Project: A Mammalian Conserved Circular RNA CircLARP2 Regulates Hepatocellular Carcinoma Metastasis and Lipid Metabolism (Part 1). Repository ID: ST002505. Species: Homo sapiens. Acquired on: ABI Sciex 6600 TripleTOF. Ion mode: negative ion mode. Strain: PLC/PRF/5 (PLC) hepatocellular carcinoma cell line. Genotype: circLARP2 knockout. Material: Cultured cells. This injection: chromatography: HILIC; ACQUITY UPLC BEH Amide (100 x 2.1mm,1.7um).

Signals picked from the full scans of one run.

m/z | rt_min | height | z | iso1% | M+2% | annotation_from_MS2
290.087 | 5.85 | 1.1e4 | 1 | 15 | - | C11H16NO8-
217.120 | 5.92 | 9.8e3 | 1 | 11 | - |
501.193 | 5.95 | 1.9e4 | 1 | 20 | 4 |
195.051 | 5.97 | 1.1e5 | - | - | - |
61.988 | 5.98 | 1.4e4 | - | - | - |
392.167 | 6.08 | 2.7e4 | 1 | 15 | - | C15H26N3O9-
1054.553 | 6.13 | 1.1e4 | 1 | 53 | 15 |
277.086 | 6.14 | 1.6e4 | 1 | 10 | 5 | C10H17N2O5S-
797.418 | 6.14 | 1.2e4 | 1 | 37 | - |
245.076 | 6.18 | 4.1e4 | - | - | - |
231.059 | 6.18 | 2.8e4 | 1 | 6 | - |
361.138 | 6.19 | 3.2e4 | 1 | 11 | - |
242.080 | 6.20 | 3.3e5 | 1 | 6 | 1 | C7H17NO6P-
316.116 | 6.20 | 1.5e5 | 1 | 10 | - | C8H20NO6P [M+CH3COO]-
375.155 | 6.20 | 2.1e4 | - | - | - |
171.006 | 6.20 | 1.9e4 | 1 | 5 | 2 |
78.959 | 6.20 | 1.4e4 | - | - | - |
145.014 | 6.20 | 1.1e4 | 1 | 7 | - |
428.108 | 6.20 | 1.0e4 | 1 | 17 | - |
571.132 | 6.22 | 1.4e4 | 1 | 29 | - |
256.095 | 6.22 | 1.3e4 | 1 | 9 | - | C8H19NO6P-
433.194 | 6.22 | 1.3e4 | 1 | 23 | 4 |
197.022 | 6.22 | 1.2e4 | 1 | 8 | - |
101.025 | 6.23 | 1.1e4 | 1 | 7 | - |
247.039 | 6.27 | 4.1e4 | 1 | 8 | 4 | C8H11N2O5S-
183.041 | 6.27 | 1.8e4 | 1 | 9 | - |
378.151 | 6.30 | 2.8e4 | 1 | 13 | - |
367.105 | 6.31 | 1.7e5 | 1 | 11 | - |
366.110 | 6.31 | 3.7e4 | - | - | - |
422.178 | 6.31 | 3.2e4 | 1 | 20 | - | C16H28N3O10-
383.113 | 6.31 | 1.6e4 | 1 | 20 | 7 | S-adenosylhomocysteine, C14H20N6O5S [M-H]-
309.108 | 6.31 | 1.2e4 | - | - | - |
339.087 | 6.32 | 2.9e4 | - | - | - |
131.083 | 6.32 | 2.0e4 | 1 | 8 | - | C5H11N2O2-
308.098 | 6.32 | 1.8e4 | - | - | - | C11H18NO9-
534.245 | 6.32 | 1.1e4 | 1 | 32 | - |
179.057 | 6.33 | 1.1e6 | 1 | 6 | 1 |
239.077 | 6.33 | 1.1e5 | 1 | 13 | 3 |
161.046 | 6.33 | 8.6e4 | 1 | 8 | 1 |
104.036 | 6.33 | 1.8e4 | 1 | 4 | - |
164.039 | 6.33 | 1.1e4 | - | - | - |
174.088 | 6.33 | 1.0e4 | - | - | - |
168.079 | 6.33 | 9.9e3 | - | - | - |
165.041 | 6.33 | 9.7e3 | - | - | - |
154.063 | 6.34 | 9.6e4 | - | - | - |
359.117 | 6.34 | 2.3e4 | - | - | - | C12H23O12-
182.022 | 6.34 | 1.8e4 | - | - | - |
61.988 | 6.34 | 1.4e4 | - | - | - |
333.058 | 6.36 | 9.1e3 | 1 | 10 | - | C9H18O11P-
214.048 | 6.38 | 1.7e6 | 1 | 4 | 1 | C5H13NO6P-
78.959 | 6.38 | 4.1e4 | - | - | - |
140.012 | 6.38 | 3.0e4 | - | - | - |
152.996 | 6.38 | 1.9e4 | 1 | 3 | - |
451.087 | 6.39 | 1.7e5 | 1 | 10 | 3 |
245.117 | 6.39 | 1.6e4 | - | - | - | C10H17N2O5-
688.126 | 6.40 | 3.0e4 | 1 | 19 | 8 |
925.162 | 6.40 | 2.4e4 | 1 | 28 | 8 |
467.064 | 6.40 | 1.2e4 | - | - | - |
218.066 | 6.41 | 2.1e4 | 1 | 12 | - | C8H12NO6-
556.167 | 6.42 | 2.3e4 | 1 | 20 | 10 |
73.029 | 6.44 | 2.2e4 | - | - | - |
433.195 | 6.44 | 1.2e4 | 1 | 21 | - |
117.019 | 6.45 | 5.4e4 | 1 | 5 | 1 |
391.100 | 6.45 | 1.9e4 | - | - | - |
408.162 | 6.45 | 1.7e4 | 1 | 19 | - |
634.071 | 6.49 | 1.6e4 | 1 | 21 | 5 |
131.035 | 6.51 | 1.0e4 | - | - | - |
154.062 | 6.52 | 1.2e5 | 1 | 6 | - |
331.113 | 6.54 | 3.4e4 | 1 | 16 | 2 | histidine, C6H9N3O2 [2M+Na-2H]-
188.056 | 6.57 | 2.6e5 | 1 | 6 | 1 |
170.046 | 6.57 | 3.2e4 | 1 | 6 | - |
144.067 | 6.57 | 1.5e4 | 1 | 7 | - |
146.045 | 6.63 | 5.2e5 | - | - | - |
128.035 | 6.63 | 1.4e5 | - | - | - |
445.158 | 6.63 | 4.2e4 | 1 | 16 | - |
315.080 | 6.63 | 3.2e4 | 1 | 10 | - |
337.062 | 6.63 | 9.3e3 | - | - | - |
102.056 | 6.64 | 6.1e4 | 1 | 5 | - |
174.040 | 6.65 | 1.8e6 | 1 | 4 | 1 |
130.050 | 6.65 | 1.2e5 | 1 | 6 | - |
156.030 | 6.65 | 4.5e4 | 1 | 8 | - |
343.076 | 6.65 | 2.2e4 | 1 | 14 | - |
88.040 | 6.66 | 5.2e4 | - | - | - |
114.019 | 6.66 | 5.1e4 | 1 | 6 | - |
371.071 | 6.66 | 1.9e4 | - | - | - |
115.003 | 6.66 | 1.2e4 | 1 | 5 | - |
231.063 | 6.69 | 1.1e5 | 1 | 12 | 1 |
405.160 | 6.71 | 1.3e4 | - | - | - | C15H25N4O9-
261.072 | 6.73 | 1.8e5 | 1 | 8 | - |
147.031 | 6.73 | 4.6e4 | 1 | 6 | 1 | C5H7O5-
129.019 | 6.73 | 3.0e4 | 1 | 5 | - |
335.074 | 6.77 | 2.4e4 | 1 | 9 | - |
132.030 | 6.77 | 2.0e4 | 1 | 5 | - |
243.062 | 6.78 | 1.1e4 | 1 | 12 | - |
664.116 | 6.79 | 3.7e4 | 1 | 23 | 5 |
435.171 | 6.82 | 3.2e4 | 1 | 16 | 3 | C16H27N4O10-
428.214 | 6.83 | 3.2e4 | 1 | 19 | 3 |
302.099 | 6.84 | 5.0e4 | - | - | - | C11H16N3O7-
231.097 | 6.84 | 2.3e4 | 1 | 10 | - |
160.061 | 6.85 | 2.3e4 | 1 | 6 | - |
217.082 | 6.85 | 9.6e3 | 1 | 13 | - | C8H13N2O5-
361.172 | 6.87 | 1.4e4 | 1 | 15 | 3 | C14H25N4O7-
225.099 | 6.89 | 4.6e4 | 1 | 9 | 1 | C9H13N4O3-
353.060 | 6.90 | 1.9e4 | 1 | 13 | - |
154.062 | 6.94 | 4.4e4 | 1 | 6 | 1 |
307.113 | 6.94 | 3.0e4 | 1 | 10 | 2 | C11H19N2O8-
61.988 | 6.94 | 1.1e4 | - | - | - |
492.194 | 6.97 | 2.1e4 | 1 | 19 | 4 |
421.156 | 7.01 | 2.9e4 | 1 | 16 | 4 |
247.094 | 7.01 | 1.9e4 | 1 | 13 | 2 | C9H15N2O6-
396.114 | 7.01 | 9.7e3 | 1 | 16 | - | C14H22NO12-
247.092 | 7.02 | 1.9e4 | 1 | 13 | 2 | C9H15N2O6-
133.014 | 7.04 | 3.4e4 | - | - | - | Malic acid, C4H6O5 [M-H]-
128.035 | 7.06 | 8.8e3 | - | - | - |
185.057 | 7.07 | 2.0e4 | 1 | 9 | 1 |
132.030 | 7.07 | 1.5e4 | - | - | - |
203.067 | 7.07 | 9.1e3 | 1 | 11 | - |
129.019 | 7.08 | 2.5e4 | 1 | 5 | - |
522.204 | 7.08 | 1.1e4 | 1 | 24 | 5 |
173.009 | 7.09 | 2.1e4 | 1 | 6 | - | C6H5O6-
85.029 | 7.09 | 1.1e4 | 1 | 6 | - |
233.078 | 7.13 | 2.7e4 | 1 | 9 | 2 |
478.176 | 7.14 | 1.8e4 | - | - | - | C17H28N5O11-
405.163 | 7.16 | 1.9e4 | 1 | 16 | - | C15H25N4O9-
343.090 | 7.17 | 3.9e4 | 1 | 12 | 3 | C10H20N2O9P-
448.167 | 7.17 | 1.1e4 | 1 | 21 | - |
229.081 | 7.18 | 2.0e4 | 1 | 10 | - |
60.993 | 7.18 | 1.0e4 | - | - | - |
243.027 | 7.22 | 1.7e5 | 1 | 5 | 1 |
487.060 | 7.22 | 3.3e4 | 1 | 13 | - |
604.057 | 7.23 | 1.3e4 | - | - | - |
632.201 | 7.23 | 1.2e4 | 1 | 27 | - |
808.119 | 7.23 | 1.2e4 | 1 | 28 | - |
563.031 | 7.23 | 1.1e4 | 1 | 20 | - | C15H21N2O17P2-
660.003 | 7.24 | 1.0e4 | 1 | 18 | - |
540.053 | 7.25 | 3.8e5 | 1 | 15 | - |
96.960 | 7.25 | 1.9e5 | - | - | - |
340.995 | 7.25 | 9.7e4 | 1 | 6 | - |
558.063 | 7.25 | 8.5e4 | 1 | 16 | - |
522.040 | 7.25 | 8.0e4 | - | - | - | C15H18N5O12P2-
79.957 | 7.25 | 1.6e4 | - | - | - |
326.979 | 7.25 | 1.4e4 | - | - | - |
194.927 | 7.25 | 1.3e4 | - | - | - |
662.100 | 7.26 | 2.5e4 | 1 | 21 | - |
760.070 | 7.26 | 1.0e4 | 1 | 25 | - |
300.038 | 7.28 | 2.2e4 | - | - | - | C8H14NO9S-
422.026 | 7.28 | 1.1e4 | - | - | - |
499.014 | 7.30 | 2.7e4 | 1 | 21 | - |
494.045 | 7.31 | 2.0e4 | 1 | 18 | - |
402.993 | 7.32 | 7.7e5 | 1 | 9 | 3 |
333.058 | 7.32 | 1.8e5 | 1 | 10 | 3 |
302.532 | 7.32 | 4.3e4 | 2 | 23 | - |
563.066 | 7.32 | 1.5e4 | - | - | - |
606.074 | 7.33 | 8.8e6 | 1 | 15 | 3 |
806.999 | 7.33 | 1.5e5 | 1 | 24 | 9 |
482.959 | 7.33 | 8.5e4 | 1 | 8 | - |
809.157 | 7.33 | 5.6e4 | 1 | 25 | 12 |
709.030 | 7.33 | 3.4e4 | - | - | - |
604.172 | 7.33 | 2.3e4 | - | - | - |
1010.081 | 7.33 | 2.3e4 | 1 | 44 | - |
629.053 | 7.33 | 1.5e4 | - | - | - |
323.025 | 7.33 | 9.5e3 | - | - | - |
562.923 | 7.33 | 9.4e3 | - | - | - |
238.893 | 7.34 | 5.1e4 | - | - | - |
628.058 | 7.34 | 3.5e4 | - | - | - |
642.897 | 7.34 | 1.4e4 | - | - | - |
644.032 | 7.34 | 9.2e3 | - | - | - |
632.078 | 7.34 | 9.1e3 | - | - | - |
202.072 | 7.34 | 8.9e3 | - | - | - |
684.063 | 7.36 | 1.0e4 | - | - | - |
684.049 | 7.37 | 1.2e4 | 1 | 26 | 36 |
535.036 | 7.40 | 8.2e4 | 1 | 17 | - | C14H21N2O16P2-
110.985 | 7.40 | 1.4e4 | - | - | - |
133.015 | 7.42 | 1.1e4 | - | - | - |
60.993 | 7.42 | 1.0e4 | - | - | - |
617.243 | 7.43 | 3.1e4 | - | - | - |
436.155 | 7.43 | 1.7e4 | - | - | - |
718.290 | 7.43 | 9.4e3 | - | - | - |
243.027 | 7.45 | 3.3e4 | - | - | - |
346.055 | 7.46 | 7.7e4 | 1 | 9 | 2 |
189.052 | 7.46 | 2.3e4 | 1 | 9 | - |
322.045 | 7.47 | 6.7e4 | - | - | - |
497.099 | 7.47 | 4.5e4 | 1 | 16 | 10 |
613.139 | 7.48 | 2.8e5 | 1 | 17 | 4 |
305.043 | 7.48 | 3.5e4 | 1 | 13 | - |
171.006 | 7.48 | 3.3e4 | 1 | 4 | - |
462.101 | 7.48 | 3.0e4 | - | - | - |
402.080 | 7.48 | 2.5e4 | 1 | 12 | 4 |
229.011 | 7.48 | 1.7e4 | 1 | 7 | - |
370.054 | 7.48 | 1.3e4 | - | - | - |
603.074 | 7.49 | 2.3e4 | - | - | - |
585.062 | 7.51 | 1.3e4 | 1 | 30 | - |
380.012 | 7.51 | 1.0e4 | - | - | - |
469.543 | 7.51 | 9.9e3 | - | - | - |
940.099 | 7.51 | 9.8e3 | 1 | 39 | - |
587.035 | 7.52 | 1.2e4 | - | - | - |
709.020 | 7.53 | 1.0e4 | - | - | - |
565.047 | 7.54 | 3.5e6 | 1 | 13 | 3 |
402.994 | 7.54 | 4.8e5 | 1 | 11 | 4 |
727.102 | 7.54 | 2.2e4 | 1 | 28 | - | C21H33N2O22P2-
